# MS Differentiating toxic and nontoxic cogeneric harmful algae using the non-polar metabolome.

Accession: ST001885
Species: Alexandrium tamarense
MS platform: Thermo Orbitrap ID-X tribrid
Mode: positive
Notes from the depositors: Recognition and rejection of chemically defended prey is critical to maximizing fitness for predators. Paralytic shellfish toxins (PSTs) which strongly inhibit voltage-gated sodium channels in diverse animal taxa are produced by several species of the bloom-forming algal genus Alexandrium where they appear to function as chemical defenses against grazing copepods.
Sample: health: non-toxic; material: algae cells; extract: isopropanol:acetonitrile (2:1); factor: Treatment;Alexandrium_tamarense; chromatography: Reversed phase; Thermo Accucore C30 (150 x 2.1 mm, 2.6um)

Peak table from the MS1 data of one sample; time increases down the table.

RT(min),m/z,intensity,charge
0.77,805.420,4.3e5,-
0.77,221.021,3.7e5,-
0.77,503.306,3.1e5,-
0.78,363.199,3.0e6,1
0.78,555.278,2.9e6,1
0.78,798.506,2.9e6,1
0.78,599.304,2.5e6,1
0.78,407.225,2.3e6,-
0.78,239.149,2.2e6,1
0.78,319.173,2.1e6,1
0.78,842.532,2.0e6,1
0.78,643.330,1.7e6,1
0.78,701.494,1.6e6,1
0.78,451.251,1.5e6,-
0.78,200.165,1.2e6,-
0.78,687.356,1.2e6,1
0.78,539.304,9.8e5,-
0.78,886.558,8.6e5,1
0.78,731.383,8.5e5,-
0.78,329.134,8.3e5,-
0.78,475.325,6.2e5,-
0.78,277.105,6.1e5,-
0.78,671.382,4.9e5,-
0.78,775.409,4.7e5,-
0.78,256.175,4.4e5,-
0.78,423.777,4.0e5,-
0.78,173.449,3.8e5,-
0.78,448.269,3.7e5,-
0.78,930.585,3.6e5,-
0.78,518.317,3.3e5,-
0.79,335.147,2.6e6,1
0.79,321.137,2.2e6,1
0.79,408.270,1.1e6,2
0.79,328.233,1.1e6,1
0.79,430.283,9.6e5,2
0.79,474.327,8.1e5,-
0.79,340.259,7.9e5,-
0.79,905.680,7.4e5,1
0.79,195.123,7.1e5,-
0.79,504.338,6.9e5,-
0.79,173.448,6.8e5,-
0.79,460.312,6.4e5,1
0.79,452.296,6.2e5,2
0.79,465.046,5.8e5,1
0.79,364.244,4.5e5,-
0.79,241.079,4.4e5,-
0.79,518.353,4.2e5,-
0.79,459.280,3.7e5,-
0.79,253.063,3.7e5,-
0.79,284.207,3.3e5,-
0.79,372.223,3.2e5,-
0.79,207.186,3.2e5,-
0.79,473.296,3.1e5,-
0.80,216.123,2.4e6,-
0.80,253.165,2.4e6,-
0.80,453.845,2.2e6,-
0.80,342.249,2.2e6,1
0.80,430.301,1.9e6,1
0.80,724.570,1.7e6,1
0.80,696.538,1.5e6,1
0.80,270.191,1.4e6,-
0.80,372.259,1.3e6,1
0.80,227.175,1.2e6,-
0.80,386.257,1.1e6,2
0.80,429.269,1.1e6,-
0.80,416.285,1.0e6,-
0.80,332.129,7.9e5,1
0.80,298.222,6.3e5,-
0.80,498.401,6.1e5,-
0.80,242.139,5.8e5,-
0.80,258.097,5.7e5,-
0.80,450.282,4.6e5,-
0.80,342.212,3.9e5,-
0.80,562.380,3.8e5,-
0.80,548.364,3.8e5,-
0.80,274.092,3.6e5,-
0.80,276.108,3.6e5,-
0.80,204.123,3.4e5,-
0.81,256.082,7.0e5,-
0.81,186.113,4.2e5,-
0.81,332.170,4.1e5,-
0.81,230.139,4.0e5,-
0.82,602.375,3.8e5,-
0.82,558.348,3.4e5,-
0.83,232.154,7.4e5,-
0.83,314.196,3.8e5,-
0.83,256.154,3.6e5,-
0.83,381.210,3.3e5,-
0.83,514.322,3.3e5,-
0.84,302.196,3.0e5,-
0.85,175.050,1.2e6,1
0.85,251.185,5.1e5,-
0.85,320.295,3.7e5,-
0.85,346.222,3.6e5,-
0.86,256.129,2.0e6,1
0.86,326.207,1.2e6,1
0.86,246.170,9.4e5,1
0.86,340.223,7.5e5,1
0.86,344.207,5.9e5,-
0.86,730.380,3.2e5,-
0.86,474.271,1.8e6,1
0.86,291.123,3.7e5,-
0.86,354.984,3.2e5,-
0.86,214.144,3.1e5,-
0.86,404.193,3.1e5,-
0.86,356.243,3.1e5,-
0.87,560.343,1.5e6,1
0.87,488.287,1.5e6,1
0.87,414.194,5.6e5,1
0.87,309.227,4.3e5,-
0.87,714.385,4.0e5,1
0.87,409.148,3.5e5,-
0.87,222.068,3.2e5,-
0.88,552.256,6.6e5,-
0.88,489.269,5.0e5,1
0.88,1479.007,4.2e5,1
0.89,351.180,7.5e5,1
0.89,580.288,7.5e5,1
0.89,347.149,4.8e5,1
0.89,534.327,4.5e5,-
0.89,535.230,3.2e5,1
0.90,171.149,1.5e6,1
0.90,345.272,1.2e6,1
0.90,228.159,4.8e5,-
0.91,343.259,5.1e5,-
0.91,237.149,4.7e5,1
0.91,416.264,3.4e5,-
0.91,260.186,3.1e5,-
0.92,348.326,8.2e5,1
0.93,432.259,5.0e5,1
0.93,376.233,4.4e5,1
0.94,550.387,4.6e5,2
0.95,950.662,9.8e5,1
0.95,506.361,9.0e5,2
0.95,528.374,7.4e5,2
0.95,994.688,5.3e5,1
0.95,572.400,3.7e5,2
0.95,346.310,3.5e5,1
0.96,774.557,2.8e6,1
0.96,818.584,2.7e6,1
0.96,862.610,2.2e6,1
0.96,906.636,1.7e6,1
0.96,686.505,1.5e6,1
0.96,484.348,9.8e5,2
0.96,642.479,8.2e5,1
0.96,462.335,7.2e5,2
0.96,531.280,6.8e5,1
0.96,440.322,4.4e5,2
0.96,442.337,4.1e5,1
0.96,269.295,3.7e5,-
0.96,398.200,3.3e5,-
0.96,632.400,3.0e5,1
0.97,553.262,2.3e6,1
0.97,730.531,2.1e6,1
0.97,618.385,4.5e5,1
0.97,598.453,4.1e5,1
0.98,619.479,5.4e5,1
0.98,334.238,3.1e5,-
0.98,528.353,5.2e5,1
0.98,228.196,4.7e5,-
0.98,283.154,4.2e5,-
0.98,710.426,3.7e5,-
0.98,291.195,3.5e5,-
0.98,328.212,3.4e5,-
0.98,649.467,3.3e5,-
0.99,223.133,3.3e5,-
1.01,343.188,1.3e6,1
1.01,326.952,4.3e5,-
1.02,199.180,5.0e5,1
1.02,453.278,4.6e5,1
1.02,500.379,4.3e5,1
1.02,408.220,4.3e5,1
1.02,420.296,3.4e5,-
1.03,309.087,6.4e5,1
1.03,578.369,6.2e5,1
1.03,386.171,4.6e5,-
1.03,354.984,3.6e5,-
1.04,698.390,3.2e5,1
1.05,576.353,3.6e5,1
1.06,594.364,3.1e5,-
1.07,371.290,4.2e5,1
1.08,393.286,2.8e6,1
1.08,376.259,1.7e6,1
1.08,421.317,1.6e6,1
1.09,285.290,5.3e5,1
1.09,271.144,3.6e5,1
1.10,710.426,5.0e5,1
1.10,225.196,4.8e5,1
1.10,343.296,2.8e6,1
1.10,240.232,5.0e5,1
1.10,558.421,3.5e5,1
1.11,682.395,6.4e5,1
1.11,558.385,3.2e5,1
1.12,470.332,4.0e5,1
1.12,514.359,3.9e5,1
1.14,516.332,1.8e6,1
1.14,702.494,1.4e6,1
1.14,442.259,8.1e5,1
1.14,397.201,6.8e5,1
1.14,272.258,5.6e5,1
1.14,1086.743,4.4e5,1
1.14,474.285,4.1e5,1
1.14,200.237,3.2e5,-
1.15,437.193,1.7e6,1
1.15,459.249,1.5e6,-
1.15,486.266,6.8e5,1
1.15,488.301,6.7e5,1
1.15,503.312,6.4e5,1
1.15,1069.716,6.3e5,1
1.15,446.254,4.2e5,1
1.15,453.167,3.7e5,1
1.16,473.265,3.7e5,1
1.17,354.984,1.3e6,1
1.17,244.264,6.0e5,1
1.17,623.112,4.8e5,1
1.17,959.556,3.8e5,1
1.18,662.463,5.9e5,1
1.18,639.387,3.9e5,1
1.18,271.144,3.3e5,1
1.18,520.377,3.3e5,2
1.19,432.251,6.2e5,1
1.19,542.390,4.0e5,2
1.19,387.193,3.3e5,1
1.20,934.667,4.0e5,1
1.21,846.615,6.2e5,1
1.21,802.589,5.9e5,1
1.21,890.641,5.7e5,1
1.21,332.316,4.8e5,1
1.21,714.536,3.4e5,1
1.22,758.563,5.3e5,1
1.23,372.274,1.2e6,-
1.23,695.325,8.8e5,1
1.23,958.552,6.0e5,-
1.25,508.327,1.2e6,1
1.25,696.411,7.2e5,1
1.25,244.264,5.8e5,-
1.26,271.144,3.3e5,1
1.26,346.256,3.3e5,1
1.26,851.398,3.0e5,1
1.27,724.442,1.5e6,1
1.27,528.374,3.2e5,1
1.27,361.342,3.1e5,1
1.32,720.417,9.4e5,1
1.32,1069.716,9.1e5,1
1.32,492.353,5.1e5,-
1.32,675.359,4.7e5,1
1.32,1091.698,4.3e5,1
1.32,1086.743,3.3e5,1
1.33,351.253,4.9e5,1
1.33,304.285,3.6e5,1
1.33,674.505,3.2e5,1
1.34,510.343,2.1e6,1
1.34,508.384,7.1e5,1
1.34,552.411,5.9e5,1
1.34,304.140,5.2e5,1
1.34,596.437,3.7e5,1
1.34,304.300,2.7e6,1
1.34,958.552,1.1e6,1
1.34,448.327,9.4e5,1
1.34,464.358,6.1e5,1
1.34,905.505,3.3e5,1
1.34,887.494,3.2e5,1
1.35,354.984,4.1e5,-
1.37,493.280,5.1e5,-
1.37,877.468,4.4e5,1
1.40,806.438,5.7e5,1
1.41,492.353,1.4e6,1
1.43,536.358,4.2e5,1
1.43,331.227,4.0e5,1
1.43,549.246,3.4e5,1
1.44,1043.555,1.4e6,1
1.44,493.280,9.8e5,1
1.44,257.190,9.7e5,1
1.44,511.290,8.8e5,1
1.44,512.358,5.4e5,1
1.44,458.288,4.3e5,-
1.44,500.335,4.0e5,1
1.44,1038.600,3.5e5,1
1.44,732.547,3.0e5,1
1.45,629.347,4.2e5,1
1.46,692.416,1.8e6,1
1.46,354.984,8.2e5,1
1.46,664.385,7.5e5,1
1.46,637.229,7.1e5,1
1.46,586.416,3.9e5,1
1.47,498.364,3.5e5,1
1.47,495.295,3.4e5,1
1.47,542.390,3.1e5,1
1.48,371.327,1.2e6,1
1.49,525.344,1.7e6,1
1.49,497.312,3.4e5,1
1.50,718.401,1.3e6,1
1.52,536.358,2.0e6,1
1.52,332.331,4.7e5,-
1.52,398.326,3.7e5,1
1.53,293.211,3.6e5,1
1.53,242.284,3.2e5,1
1.54,558.364,2.3e6,1
1.54,163.075,7.4e5,1
1.54,752.473,6.3e5,1
1.54,343.154,6.1e5,1
1.54,365.136,5.9e5,1
1.54,300.290,4.5e5,1
1.54,430.259,3.1e5,-
1.54,677.379,3.0e5,-
1.55,351.253,2.9e6,1
1.55,512.358,1.9e6,1
1.55,513.306,7.4e5,1
1.55,1047.586,5.9e5,1
1.55,259.206,4.1e5,1
1.55,644.385,3.8e5,1
1.55,495.295,3.1e5,-
1.56,267.172,2.4e6,1
1.56,354.277,8.4e5,1
1.56,368.292,4.8e5,1
1.56,303.196,3.8e5,1
1.56,312.230,3.3e5,-
1.57,646.326,5.0e5,1
1.57,996.623,4.0e5,1
1.57,790.589,3.5e5,1
1.58,484.324,2.4e6,1
1.58,400.306,1.4e6,1
1.58,562.359,4.6e5,1
1.58,907.698,2.0e6,1
1.58,929.680,1.1e6,1
1.58,476.358,3.6e5,1
1.60,332.331,1.5e6,1
1.60,358.201,3.0e5,1
1.62,584.356,5.8e5,1
1.63,546.364,6.2e5,1
1.64,442.353,2.0e6,1
1.64,309.206,1.7e6,1
1.64,341.232,1.3e6,1
1.64,337.237,1.3e6,1
1.64,708.411,8.9e5,1
1.64,277.180,8.6e5,1
1.64,363.214,6.7e5,1
1.64,358.259,5.1e5,1
1.64,680.379,4.9e5,1
1.64,928.620,3.6e5,1
1.65,884.594,7.2e5,1
1.65,472.340,5.5e5,1
1.65,406.280,3.1e5,1
1.66,421.233,1.3e6,1
1.66,840.568,1.3e6,1
1.66,443.288,4.5e5,1
1.66,556.406,3.5e5,1
1.67,752.516,2.8e6,1
1.67,796.542,2.0e6,1
1.68,301.141,1.1e6,1
1.68,205.086,1.0e6,1
1.68,324.217,4.0e5,1
1.68,868.469,3.8e5,1
1.68,848.631,3.4e5,1
1.69,354.984,1.8e6,-
1.69,336.311,9.9e5,-
1.69,416.268,6.8e5,1
1.69,704.516,4.8e5,1
1.69,319.284,4.4e5,1
1.69,356.979,3.5e5,-
1.70,660.489,8.2e5,1
1.70,576.410,3.0e6,1
1.70,616.463,1.9e6,1
1.71,1145.722,5.8e5,-
1.72,556.348,2.8e6,1
1.72,532.384,2.1e6,1
1.72,1123.740,1.2e6,1
1.72,460.294,9.6e5,1
1.72,489.340,4.6e5,-
1.73,488.358,1.9e6,1
1.73,408.368,1.3e6,1
1.73,495.333,1.3e6,1
1.73,467.302,9.4e5,1
1.73,533.383,8.3e5,1
1.73,488.325,6.6e5,1
1.73,400.306,6.2e5,1
1.73,646.395,6.1e5,1
1.73,173.448,4.3e5,-
1.74,504.320,1.0e6,1
1.74,444.332,9.5e5,1
1.74,445.313,7.8e5,1
1.74,561.304,5.3e5,-
1.74,680.379,5.2e5,1
1.74,409.274,5.0e5,-
1.74,581.399,4.0e5,-
1.74,472.363,3.2e5,-
1.74,428.337,3.0e5,1
1.75,468.389,2.8e6,1
1.75,401.287,1.8e6,-
1.75,452.395,1.4e6,1
1.75,466.410,9.4e5,1
1.75,532.351,7.8e5,1
1.75,423.332,5.8e5,1
1.75,429.319,5.7e5,-
1.75,356.279,4.8e5,-
1.76,357.261,1.8e6,1
1.76,422.384,1.6e6,1
1.76,496.421,7.7e5,1
1.76,548.346,7.6e5,1
1.76,596.343,4.2e5,1
